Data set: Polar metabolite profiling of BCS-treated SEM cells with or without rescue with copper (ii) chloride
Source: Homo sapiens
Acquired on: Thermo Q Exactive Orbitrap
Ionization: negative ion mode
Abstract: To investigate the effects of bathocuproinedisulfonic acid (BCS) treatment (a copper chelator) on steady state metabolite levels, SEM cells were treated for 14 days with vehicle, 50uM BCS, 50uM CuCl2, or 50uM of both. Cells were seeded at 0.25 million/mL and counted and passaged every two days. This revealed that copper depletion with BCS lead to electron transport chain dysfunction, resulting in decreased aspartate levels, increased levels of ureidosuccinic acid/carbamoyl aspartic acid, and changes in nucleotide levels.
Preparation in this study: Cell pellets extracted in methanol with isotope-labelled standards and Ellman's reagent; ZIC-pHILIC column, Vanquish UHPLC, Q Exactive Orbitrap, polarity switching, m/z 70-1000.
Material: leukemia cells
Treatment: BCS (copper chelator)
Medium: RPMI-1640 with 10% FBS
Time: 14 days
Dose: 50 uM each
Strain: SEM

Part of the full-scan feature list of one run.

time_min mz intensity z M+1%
11.05 452.992 1.8e5 1 20
11.05 481.046 1.4e5 - -
11.05 522.864 1.2e5 - -
11.05 409.043 1.2e5 - -
11.05 422.794 1.0e5 - -
11.07 415.037 9.5e5 1 14
11.07 351.038 7.4e5 1 13
11.07 117.019 6.4e5 - -
11.07 456.993 5.5e5 1 16
11.07 199.025 4.1e5 - -
11.07 311.062 3.3e5 - -
11.07 188.982 2.2e5 - -
11.07 282.020 1.7e5 - -
11.07 281.249 1.6e5 - -
11.07 439.053 1.3e5 - -
11.10 273.025 7.1e5 - -
11.10 381.049 6.4e5 1 15
11.10 152.989 4.0e5 - -
11.10 213.186 1.7e5 - -
11.10 177.092 1.4e5 - -
11.10 197.009 1.1e5 - -
11.10 469.970 9.7e4 - -
11.10 199.134 9.7e4 - -
11.12 527.066 1.5e5 1 36
11.12 565.049 1.8e6 1 19
11.12 319.044 1.2e6 1 10
11.12 735.983 5.4e5 1 31
11.12 223.046 3.1e5 - -
11.12 602.988 3.0e5 - -
11.12 757.968 1.9e5 - -
11.12 543.937 1.5e5 - -
11.12 90.971 1.4e5 - -
11.12 92.022 1.3e5 - -
11.12 263.952 1.1e5 - -
11.12 122.991 1.1e5 - -
11.14 380.053 1.8e5 - -
11.14 285.025 1.4e5 - -
11.15 289.115 3.0e5 - -
11.15 549.939 2.9e5 1 18
11.15 78.959 2.9e5 - -
